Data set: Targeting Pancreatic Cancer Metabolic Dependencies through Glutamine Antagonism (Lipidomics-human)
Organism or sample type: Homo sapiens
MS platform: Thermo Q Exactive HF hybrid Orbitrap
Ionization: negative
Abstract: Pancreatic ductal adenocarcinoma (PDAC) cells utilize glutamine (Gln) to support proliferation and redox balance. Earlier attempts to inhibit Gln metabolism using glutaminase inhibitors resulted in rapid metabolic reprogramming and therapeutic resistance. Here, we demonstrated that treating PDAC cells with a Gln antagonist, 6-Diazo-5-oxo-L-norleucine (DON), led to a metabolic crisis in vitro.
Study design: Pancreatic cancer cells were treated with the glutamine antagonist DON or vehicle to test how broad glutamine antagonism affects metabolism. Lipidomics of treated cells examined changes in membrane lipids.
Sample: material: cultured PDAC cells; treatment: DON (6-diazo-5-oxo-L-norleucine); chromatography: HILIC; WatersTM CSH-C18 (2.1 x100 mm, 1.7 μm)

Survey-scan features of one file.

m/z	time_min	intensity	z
429.1530	8.14	4.0e4	-
377.0466	8.14	3.6e4	1
77.7332	8.14	3.0e4	-
100.0389	8.14	2.6e4	-
121.4309	8.14	2.6e4	-
102.0182	8.16	5.1e4	-
116.9503	8.16	3.6e4	-
115.9196	8.16	3.4e4	-
196.9019	8.16	2.2e4	-
146.9645	8.18	6.9e4	-
121.4983	8.18	3.9e4	-
198.9537	8.18	2.3e4	-
203.0293	8.20	8.5e4	1
94.9629	8.20	8.5e4	-
259.1291	8.20	8.0e4	-
203.1356	8.20	5.7e4	1
165.0185	8.20	5.2e4	1
121.4949	8.20	3.0e4	-
116.0493	8.22	8.0e4	-
265.0564	8.22	5.3e4	1
114.9349	8.22	5.2e4	-
259.0392	8.22	4.6e4	1
121.4519	8.22	3.1e4	-
77.7321	8.22	2.7e4	-
143.9145	8.24	5.6e4	-
121.4960	8.24	2.9e4	-
94.9913	8.24	2.1e4	-
94.9959	8.26	8.6e4	-
444.0824	8.26	4.0e4	1
172.9975	8.26	2.8e4	-
121.4508	8.26	2.8e4	-
203.0316	8.26	2.3e4	-
164.0707	8.29	5.3e4	-
239.0777	8.29	4.9e4	1
173.9567	8.35	8.0e4	-
174.9538	8.35	5.2e4	-
171.0656	8.35	3.7e4	-
155.9462	8.35	2.5e4	-
114.9350	8.38	4.7e4	-
162.9590	8.40	4.4e4	-
192.0328	8.40	3.3e4	-
110.0345	8.40	2.2e4	-
222.9139	8.42	5.3e4	-
292.8904	8.42	2.2e4	-
94.9632	8.47	7.8e4	-
112.0504	8.47	7.5e4	-
344.0215	8.47	4.0e4	1
164.0322	8.49	3.6e4	-
172.9170	8.49	2.7e4	-
130.1136	8.49	2.6e4	-
76.9570	8.49	2.2e4	-
116.9051	8.49	2.0e4	-
96.9761	8.51	1.0e5	-
164.0708	8.51	4.5e4	-
125.8987	8.51	3.6e4	-
122.9661	8.51	3.5e4	-
155.9453	8.51	2.4e4	-
188.9382	8.51	2.2e4	-
198.0075	8.51	2.1e4	-
121.4519	8.51	2.1e4	-
266.0451	8.54	3.7e4	1
262.9065	8.54	2.7e4	-
243.0614	8.54	2.5e4	-
142.0496	8.54	2.0e4	-
174.9540	8.58	3.7e4	-
121.4532	8.58	2.4e4	-
194.9389	8.58	2.3e4	-
228.9308	8.60	2.9e4	-
77.7321	8.60	2.4e4	-
77.7544	8.62	2.1e4	-
194.9394	8.62	2.0e4	-
404.1409	8.65	1.0e5	1
152.9944	8.67	2.5e4	-
77.7661	8.67	2.0e4	-
84.0078	8.69	1.0e5	-
165.0184	8.69	4.5e4	-
121.4518	8.69	4.0e4	-
121.4959	8.69	3.8e4	-
112.9846	8.69	3.1e4	-
295.9845	8.69	2.0e4	-
94.9914	8.69	2.0e4	-
233.0155	8.71	3.3e4	-
152.9951	8.71	2.2e4	-
77.7548	8.74	4.0e4	-
121.4962	8.74	3.8e4	-
77.7209	8.74	3.5e4	-
387.0802	8.74	3.2e4	-
230.0774	8.76	1.3e5	1
101.0342	8.76	1.1e5	-
170.9960	8.76	6.0e4	-
114.9351	8.76	5.3e4	-
77.7549	8.76	4.3e4	-
121.5182	8.76	3.1e4	-
121.4760	8.76	2.8e4	-
426.1174	8.76	2.5e4	-
378.1139	8.76	2.5e4	-
96.9833	8.76	2.1e4	-
511.1251	8.78	6.0e4	-
471.2080	8.78	4.1e4	-
173.0557	8.78	3.4e4	-
157.1218	8.78	3.3e4	-
77.7210	8.78	2.7e4	-
527.0896	8.78	2.2e4	-
121.4960	8.81	6.7e4	-
107.9328	8.81	5.3e4	-
77.7323	8.81	5.1e4	-
206.0662	8.81	5.1e4	-
505.1078	8.81	3.6e4	-
271.0241	8.81	3.6e4	-
467.1610	8.81	3.4e4	-
130.0592	8.81	3.2e4	-
277.0406	8.81	2.3e4	-
94.9625	8.83	9.4e4	-
295.9803	8.83	8.5e4	-
241.0134	8.83	6.7e4	-
489.1437	8.83	6.5e4	1
475.1471	8.83	6.2e4	1
121.4523	8.83	5.5e4	-
125.0089	8.83	5.4e4	-
107.0352	8.83	5.4e4	-
296.1675	8.83	5.0e4	-
121.4734	8.83	4.4e4	-
293.0440	8.83	4.2e4	-
313.0029	8.83	3.6e4	-
125.8983	8.83	3.2e4	-
144.0425	8.83	2.8e4	-
211.0028	8.83	2.6e4	-
545.1480	8.83	2.4e4	-
333.0023	8.83	2.4e4	-
351.0127	8.85	7.3e4	1
77.7545	8.85	5.0e4	-
234.0736	8.85	4.6e4	-
98.0232	8.85	4.4e4	-
144.0416	8.85	4.3e4	-
121.4741	8.85	4.3e4	-
77.7314	8.85	4.0e4	-
77.7658	8.85	2.8e4	-
121.4302	8.85	2.8e4	-
94.9914	8.85	2.6e4	-
77.7203	8.85	2.4e4	-
297.0699	8.85	2.3e4	-
101.0342	8.87	1.2e5	-
121.4519	8.87	5.8e4	-
541.1414	8.87	5.0e4	-
262.9955	8.87	4.6e4	-
100.9321	8.87	4.2e4	-
234.0748	8.87	3.6e4	-
141.0291	8.87	3.1e4	-
259.0733	8.87	2.3e4	-
157.1228	8.87	2.3e4	-
116.0487	8.89	9.0e4	1
94.9964	8.89	9.0e4	-
233.0154	8.89	7.2e4	-
77.7316	8.89	5.3e4	-
125.0593	8.89	5.1e4	-
116.0539	8.89	4.2e4	-
115.0720	8.89	4.2e4	-
77.7652	8.89	3.7e4	-
485.8922	8.89	3.5e4	-
315.0008	8.89	3.4e4	-
121.4943	8.89	3.4e4	-
128.0343	8.89	3.3e4	-
121.4287	8.89	3.2e4	-
121.4500	8.89	2.8e4	-
412.0693	8.89	2.5e4	-
256.0624	8.89	2.4e4	-
247.0302	8.91	8.5e4	-
350.1558	8.91	4.5e4	1
121.0282	8.91	4.0e4	-
77.7212	8.91	2.9e4	-
173.0563	8.91	2.4e4	-
179.0341	8.91	2.0e4	-
77.7329	8.94	4.6e4	-
179.0546	8.94	2.9e4	-
337.0506	8.94	2.3e4	-
121.4967	8.96	5.4e4	-
77.7323	8.96	5.1e4	-
77.7550	8.96	4.8e4	-
77.7660	8.96	3.5e4	-
190.0387	8.96	2.6e4	-
239.1392	8.96	2.4e4	-
113.0343	8.96	2.1e4	-
143.0767	8.98	1.0e5	-
195.9954	8.98	3.3e4	-
197.9916	8.98	2.5e4	-
195.9945	9.00	3.3e4	-
121.5184	9.00	2.2e4	-
131.0898	9.00	2.2e4	-
121.4530	9.02	6.0e4	-
189.0509	9.02	5.5e4	-
121.4975	9.02	5.0e4	-
295.9830	9.02	4.9e4	-
282.0834	9.02	4.1e4	-
179.0552	9.02	3.8e4	-
109.0392	9.02	2.8e4	-
76.9569	9.02	2.5e4	-
127.8961	9.02	2.2e4	-
122.1091	9.02	2.1e4	-
255.1315	9.04	5.5e4	-
339.1034	9.04	4.8e4	-
